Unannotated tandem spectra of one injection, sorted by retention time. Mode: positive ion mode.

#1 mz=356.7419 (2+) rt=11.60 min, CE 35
mz: 56.3682 57.0702 69.0702 81.0702 83.0859 90.3912 93.0703 95.0858 139.9978 156.9752 175.5696 182.0068 183.0062 194.9906 263.1491 265.7388 293.1800 296.2147 310.3115 311.1906 325.2052 338.0405 338.3427 338.7767 339.3469 354.8660 380.7354 405.9301 431.2063 451.2320 541.4438 585.6317 661.7334 669.4354 670.4370 697.8976
Relative intensity: 4 9 7 5 9 4 5 8 5 10 4 9 5 6 4 4 100 7 6 80 10 5 8 5 5 5 5 5 8 6 4 5 5 12 9 5

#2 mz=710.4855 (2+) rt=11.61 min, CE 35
mz: 67.0546 69.0703 71.0857 81.0703 83.0859 85.1014 95.0860 97.1015 109.1017 120.9666 121.1016 135.1171 164.0089 237.2216 290.9354 308.9456 315.9663 429.1726 431.1880 447.1840 449.1993 450.2035 527.1510 529.1660 547.4733 549.4899 550.4935 551.4977 554.1988 569.4568 570.1927 571.1960 572.2081 573.2108 710.4786 870.4861
Relative intensity: 13 15 9 16 13 8 20 9 11 19 11 8 21 7 27 12 8 10 10 12 22 11 11 21 13 100 89 31 9 21 14 8 25 14 51 10

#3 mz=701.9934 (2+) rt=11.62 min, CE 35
mz: 67.0545 69.0701 71.0858 81.0702 83.0857 93.0703 95.0861 97.1014 109.1016 121.1015 135.1171 137.1326 236.9411 237.2215 261.9736 274.9579 292.9678 293.9691 317.9997 319.0010 330.9846 348.9955 511.1731 531.2014 549.4898 550.4935 554.2145 555.2162 556.2299 557.2333 561.4901 567.1985 569.2141 803.4142 805.4247 806.4316
Relative intensity: 10 12 6 19 10 6 19 10 8 12 6 6 5 6 9 11 27 5 20 5 11 6 6 5 71 27 25 9 14 5 100 9 5 7 8 6

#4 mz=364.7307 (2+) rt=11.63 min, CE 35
mz: 58.0654 118.9210 136.9316 154.9422 168.9581 172.9528 174.9473 179.9740 186.9683 190.9635 192.9579 197.9839 210.9685 212.9840 224.9843 228.9793 293.1794 294.1829 295.1953 311.1906 313.2064 373.1466 375.1622 393.1722 429.1732 430.1766 431.1884 432.1917 447.1837 448.1866 449.1990 450.2024 463.2148 467.2100 685.4139 686.4175
Relative intensity: 2 3 54 46 3 19 2 3 2 1 20 3 39 2 3 12 10 2 2 7 4 2 8 6 8 2 31 6 14 5 100 18 8 2 37 17

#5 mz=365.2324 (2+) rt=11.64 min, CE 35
mz: 118.9210 136.9317 154.9423 168.9580 172.9529 174.9473 179.9737 186.9682 192.9580 197.9845 210.9687 224.9843 228.9793 293.1801 294.1840 295.1960 311.1904 313.2068 373.1472 375.1619 393.1736 429.1735 430.1775 431.1886 432.1925 447.1835 448.1874 449.1993 450.2025 451.2054 463.2152 464.2181 467.2108 685.4144 686.4180 687.4225
Relative intensity: 3 56 45 3 20 2 3 3 22 3 41 3 15 10 2 3 9 3 2 9 8 8 2 32 6 14 3 100 20 4 8 3 3 38 14 4

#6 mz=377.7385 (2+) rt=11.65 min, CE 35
mz: 69.0702 136.9317 154.9423 161.9636 168.9577 172.9530 173.5472 174.9471 179.9741 192.9581 194.9736 197.9846 210.9686 215.9953 228.9793 293.1798 319.1964 321.2113 322.2144 337.2059 339.2218 373.1466 401.1773 429.1728 430.1763 447.1833 448.1867 457.2044 458.2079 475.2151 476.2186 489.2306 490.2345 575.5052 711.4289 712.4328
Relative intensity: 2 28 22 2 2 10 2 2 5 16 2 8 25 2 8 2 3 10 3 1 6 2 5 10 1 12 2 57 14 100 25 8 1 3 4 2

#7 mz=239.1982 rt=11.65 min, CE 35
mz: 57.9185 62.9002 77.9172 86.9341 96.9673 133.9331 172.8357 239.1990
Relative intensity: 12 11 12 11 11 13 17 100

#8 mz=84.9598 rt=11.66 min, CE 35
mz: 51.5721 51.7361 52.1123 56.9651 57.1473 64.8457 65.4072 67.0605 71.2838 74.7700 81.9405
Relative intensity: 44 39 41 100 46 40 57 43 42 46 44

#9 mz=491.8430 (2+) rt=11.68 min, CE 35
mz: 53.3605 64.7390 67.3061 76.4603 80.3124 86.6327 136.9315 154.9424 173.5486 192.9581 194.1912 210.9684 224.7780 235.0091 266.9593 278.2148 299.7896 300.7158 364.7323 365.2340 384.2411 429.1724 431.1892 447.1826 449.1994 450.2019 484.8306 685.4128 686.4166 812.9731
Relative intensity: 7 6 6 6 6 6 15 19 24 15 7 13 7 18 9 7 7 7 69 18 6 11 34 18 100 12 7 85 17 7

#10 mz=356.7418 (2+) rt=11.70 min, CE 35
mz: 54.0011 57.0701 59.6042 67.0545 67.7430 71.0860 73.6202 81.0702 81.3602 83.0859 84.1658 85.1014 95.0858 97.1015 127.1709 136.2648 138.2441 156.9749 220.0240 293.1799 311.1912 338.3423 431.2046 444.8284 578.7616 640.8267 669.4332
Relative intensity: 12 17 14 18 12 14 12 13 13 20 13 13 17 17 14 14 15 29 14 100 88 16 15 14 13 12 27

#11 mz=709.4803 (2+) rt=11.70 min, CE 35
mz: 57.0700 67.0546 69.0703 71.0859 81.0704 83.0858 85.1015 95.0860 97.1015 109.1014 121.1014 135.1172 277.9514 290.9354 308.9463 315.9666 333.9781 416.1888 429.1723 431.1900 447.1829 449.1999 509.1395 527.1503 529.1660 549.4901 550.4935 554.1983 570.1930 572.2090 583.1769 615.2525 685.4142 709.4814 826.4339 869.4738
Relative intensity: 4 7 7 7 13 9 4 13 5 6 4 5 4 17 8 4 5 4 7 7 8 20 6 11 12 100 32 8 14 22 4 5 5 13 5 11

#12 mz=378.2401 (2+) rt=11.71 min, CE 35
mz: 136.9317 154.9423 161.9632 168.9580 172.9528 174.9473 179.9738 192.9580 194.9737 197.9847 210.9687 215.9954 224.9844 228.9792 293.1790 311.1907 319.1955 321.2114 322.2147 339.2220 373.1470 401.1784 429.1729 430.1768 447.1839 448.1888 457.2044 458.2079 459.2119 475.2151 476.2185 477.2223 489.2311 490.2343 575.5053 711.4302
Relative intensity: 32 24 2 2 9 2 4 15 2 7 25 2 1 7 3 2 2 14 2 6 2 6 9 2 13 2 60 14 3 100 22 4 7 2 2 3

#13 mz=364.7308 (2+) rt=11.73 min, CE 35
mz: 58.0655 118.9209 136.9317 154.9423 168.9580 172.9529 174.9473 179.9740 186.9685 190.9632 192.9579 194.9738 197.9846 210.9687 212.9843 224.9850 228.9791 293.1798 295.1956 311.1909 313.2064 373.1464 375.1621 393.1731 429.1728 430.1765 431.1888 432.1919 447.1839 448.1865 449.1993 450.2029 463.2149 467.2102 685.4146 686.4173
Relative intensity: 2 4 50 46 2 19 2 3 2 2 21 2 4 37 3 3 13 10 3 7 4 2 8 7 8 2 31 6 18 5 100 19 9 3 38 17

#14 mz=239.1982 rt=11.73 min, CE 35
mz: 55.0408 60.0377 126.1242 133.1755 239.1991
Relative intensity: 10 10 10 10 100

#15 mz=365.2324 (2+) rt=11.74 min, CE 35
mz: 118.9210 136.9317 154.9423 168.9580 172.9529 174.9472 179.9740 186.9685 190.9631 192.9580 197.9846 210.9686 224.9842 228.9791 293.1796 295.1960 311.1906 313.2064 373.1463 375.1623 391.1566 393.1728 429.1729 430.1756 431.1886 432.1918 447.1837 448.1877 449.1992 450.2028 451.2034 463.2153 467.2111 685.4142 686.4180 687.4216
Relative intensity: 3 59 48 3 20 3 3 2 2 19 3 41 2 14 9 2 6 5 2 8 2 7 8 2 29 5 14 4 100 20 3 8 3 35 14 4

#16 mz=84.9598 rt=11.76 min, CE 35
mz: 50.2518 56.9649
Relative intensity: 74 100

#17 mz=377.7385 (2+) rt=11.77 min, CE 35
mz: 136.9316 154.9423 168.9580 172.9528 186.9686 190.9636 197.9846 204.9796 210.9686 212.0004 215.9952 224.9841 228.9793 242.9950 246.9897 311.1902 321.2117 339.2219 340.2265 353.2373 391.1570 401.1782 419.1886 429.1733 447.1836 448.1876 457.2041 458.2074 461.1991 475.2151 476.2186 489.2307 490.2343 575.5059 711.4306 712.4333
Relative intensity: 10 14 4 13 6 3 5 2 11 2 4 4 17 6 2 2 3 10 1 4 2 4 2 3 10 2 9 2 3 100 21 30 7 2 3 2

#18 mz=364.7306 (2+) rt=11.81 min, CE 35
mz: 58.0654 89.0601 102.9261 118.9210 136.9317 151.0969 154.9423 168.9576 172.9529 179.9739 192.9581 197.9844 210.9686 212.9841 224.9841 228.9793 293.1799 295.1956 311.1904 313.2064 375.1625 393.1732 394.1779 429.1729 430.1763 431.1889 432.1923 447.1837 448.1876 449.1992 450.2030 463.2150 464.2177 467.2108 685.4147 686.4166
Relative intensity: 2 3 3 3 63 5 54 3 24 4 23 7 47 3 4 14 11 3 9 5 9 8 2 11 5 34 7 25 7 100 19 8 2 3 38 15

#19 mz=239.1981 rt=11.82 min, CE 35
mz: 59.9180 73.0561 80.9346 95.0857 111.9990 137.8413 138.0381 239.1989
Relative intensity: 11 12 10 9 9 10 9 100

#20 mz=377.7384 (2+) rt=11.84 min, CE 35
mz: 118.9212 136.9317 154.9423 161.9634 172.9529 174.9475 179.9740 192.9580 197.9846 210.9687 212.9841 215.9954 224.9845 228.9793 293.1802 311.1912 319.1955 321.2113 322.2154 339.2219 373.1472 377.7391 401.1782 429.1736 430.1770 447.1839 448.1879 457.2045 458.2080 475.2152 476.2188 489.2309 490.2336 575.5051 711.4318 712.4365
Relative intensity: 2 31 23 2 9 1 5 16 8 25 2 2 1 7 3 2 2 13 2 6 2 2 6 8 2 11 2 57 14 100 21 8 2 3 4 2

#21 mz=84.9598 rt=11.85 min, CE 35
mz: 52.1188 56.9651 77.2118
Relative intensity: 68 100 73

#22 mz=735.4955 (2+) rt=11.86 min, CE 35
mz: 67.0544 69.0701 81.0703 83.0857 93.0702 95.0861 97.1015 109.1015 121.1015 123.1172 135.1170 173.5473 290.9352 308.9459 321.2121 401.1782 429.1725 447.1837 457.2038 475.2149 509.1396 527.1503 537.1695 549.4915 550.4936 555.1821 563.5068 570.1919 575.5060 576.5091 580.2147 598.2235 611.2108 641.2664 711.4308 895.4926
Relative intensity: 7 6 13 9 4 11 6 8 8 4 8 4 11 3 5 4 8 8 25 36 3 7 5 7 5 6 5 12 100 24 5 16 5 5 5 7

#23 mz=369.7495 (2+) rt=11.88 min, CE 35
mz: 55.5737 56.7951 57.0701 61.6661 61.6750 65.6013 67.0545 76.1294 85.1016 86.2332 95.0857 106.6238 126.1497 130.0886 156.9754 173.5368 182.0069 193.4662 194.5388 194.9909 200.0175 217.3822 220.0228 238.0331 316.9791 323.2433 355.4112 375.1810 431.2061 459.2378 460.2393 695.4537 696.4573
Relative intensity: 21 23 44 23 19 22 25 19 30 20 32 22 23 22 100 45 96 22 20 46 52 20 46 59 22 25 21 32 63 65 30 67 35

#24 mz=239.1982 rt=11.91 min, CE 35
mz: 98.9784 123.1254 227.9482 239.1989
Relative intensity: 9 9 8 100

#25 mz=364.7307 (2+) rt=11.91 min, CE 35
mz: 68.5528 73.6571 77.5312 118.9210 136.9317 146.9053 154.9423 168.9580 172.9529 179.9742 186.9680 192.9580 197.9847 210.9687 212.9838 224.9830 228.9792 293.1796 295.1977 311.1905 313.2064 364.7334 375.1619 393.1728 429.1739 430.1764 431.1884 432.1927 447.1841 448.1872 449.1992 450.2029 463.2135 464.2188 685.4142 686.4185
Relative intensity: 2 2 3 2 60 2 48 3 19 4 3 24 4 42 2 2 19 7 2 6 4 3 10 6 9 5 36 4 25 8 100 18 7 2 38 19

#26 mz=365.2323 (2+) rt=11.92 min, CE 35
mz: 55.9583 58.0654 118.9209 136.9317 149.9731 154.9423 168.9576 172.9529 174.9471 179.9738 192.9582 197.9845 203.0534 210.9686 212.9841 224.9843 228.9792 293.1805 311.1910 313.2069 375.1617 388.4493 393.1724 429.1735 430.1765 431.1892 432.1919 447.1840 448.1859 449.1993 450.2028 451.2083 463.2151 685.4141 686.4173 687.4224
Relative intensity: 3 3 3 59 3 47 6 20 3 3 21 4 3 39 3 3 15 11 6 3 9 3 6 10 3 33 8 19 4 100 18 2 7 40 14 5

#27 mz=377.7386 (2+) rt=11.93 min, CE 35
mz: 118.9211 136.9317 154.9423 161.9634 168.9579 172.9530 174.9474 179.9740 192.9581 197.9847 210.9687 224.9847 228.9795 293.1811 311.1905 319.1955 321.2114 322.2153 339.2220 340.2261 373.1462 377.7397 401.1781 429.1733 430.1762 447.1841 448.1874 457.2046 458.2077 475.2153 476.2187 489.2310 490.2350 575.5077 711.4321 712.4344
Relative intensity: 2 30 22 2 2 8 2 5 15 8 25 2 6 3 2 2 14 2 6 1 2 2 7 8 2 11 2 59 13 100 23 7 2 2 4 2

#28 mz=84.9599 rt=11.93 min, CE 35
mz: 52.7086 56.4498 56.9650 59.5566 60.4952 62.1198 71.8215 72.0243 73.4649 75.8618
Relative intensity: 35 32 100 34 41 33 35 43 36 39

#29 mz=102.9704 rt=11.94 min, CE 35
mz: 62.3536 66.1959 71.2478 82.5588
Relative intensity: 84 85 100 76

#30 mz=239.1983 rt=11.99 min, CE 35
mz: 66.9280 70.8800 75.8999 84.9599 239.1992
Relative intensity: 9 7 7 7 100

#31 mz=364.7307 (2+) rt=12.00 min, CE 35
mz: 56.7900 70.4278 80.9483 94.0803 104.9949 136.9317 154.9424 169.0850 172.9530 185.0425 192.9579 210.9684 226.2652 228.9788 293.1799 294.1830 375.1635 429.1744 430.1760 431.1869 447.1842 448.1884 449.1994 450.2021 463.2156 685.4145 686.4158
Relative intensity: 4 4 5 4 4 46 38 4 20 5 17 37 4 13 8 5 10 9 5 21 26 11 100 17 6 35 12

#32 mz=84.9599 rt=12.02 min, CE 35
mz: 55.4291 56.9651 62.9717 64.2089 67.3459 70.2678 76.5609 83.0259
Relative intensity: 53 100 46 41 41 51 51 44

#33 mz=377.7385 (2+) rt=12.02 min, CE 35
mz: 94.6952 118.9211 136.9317 154.9423 172.9526 173.5187 173.5268 173.5571 174.9471 179.9738 192.9579 193.0753 197.9842 210.9686 215.9952 228.9790 244.6413 251.5030 270.9056 293.1797 321.2115 322.2144 339.2212 401.1776 429.1727 430.1777 447.1843 448.1865 457.2043 458.2074 475.2152 476.2190 489.2309 547.8993 575.5071 711.4301
Relative intensity: 2 2 27 23 8 2 3 2 2 3 15 2 7 22 3 7 2 2 2 4 13 2 6 6 7 3 11 3 52 12 100 21 6 2 2 3

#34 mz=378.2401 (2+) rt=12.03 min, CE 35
mz: 54.4476 54.5934 73.6818 77.0500 136.9317 146.2044 147.7902 154.9423 166.9056 172.9528 179.9738 192.9579 197.9842 210.9686 228.9796 311.1906 321.2109 322.2148 339.2212 344.4372 373.1486 376.6076 401.1786 429.1735 447.1846 448.1872 457.2043 458.2079 475.1761 475.2151 476.2193 477.2197 489.2303 617.2076 686.7059 711.4308
Relative intensity: 2 2 2 2 27 3 2 20 3 9 5 16 6 30 7 4 12 3 7 2 3 3 4 6 8 3 62 15 5 100 30 4 7 4 3 3

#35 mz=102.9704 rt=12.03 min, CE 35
mz: 50.3465 57.9383 59.1793 76.0597 85.1477 100.7077
Relative intensity: 88 83 100 89 87 85

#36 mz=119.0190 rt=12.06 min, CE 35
mz: 63.4443 67.7419 73.6545 76.3527 77.2221 106.3887 108.2431 114.6687
Relative intensity: 71 100 72 61 75 71 82 74

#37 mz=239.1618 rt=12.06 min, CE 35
mz: 78.9984 113.9438 159.1810 167.8099 239.1626
Relative intensity: 15 14 18 14 100

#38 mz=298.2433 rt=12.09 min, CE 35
mz: 55.9301 58.0655 91.9847 119.0280 125.9649 150.0071 298.2446
Relative intensity: 5 9 5 5 5 5 100

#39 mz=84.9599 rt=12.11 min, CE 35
mz: 53.2802 54.2053 68.0053 77.8481 79.6231
Relative intensity: 100 88 92 85 85

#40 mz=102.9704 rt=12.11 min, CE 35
mz: 59.0748 64.0402 72.9555
Relative intensity: 84 79 100

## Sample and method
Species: Vibrio cholerae
Instrument: Thermo Fusion Orbitrap
Sample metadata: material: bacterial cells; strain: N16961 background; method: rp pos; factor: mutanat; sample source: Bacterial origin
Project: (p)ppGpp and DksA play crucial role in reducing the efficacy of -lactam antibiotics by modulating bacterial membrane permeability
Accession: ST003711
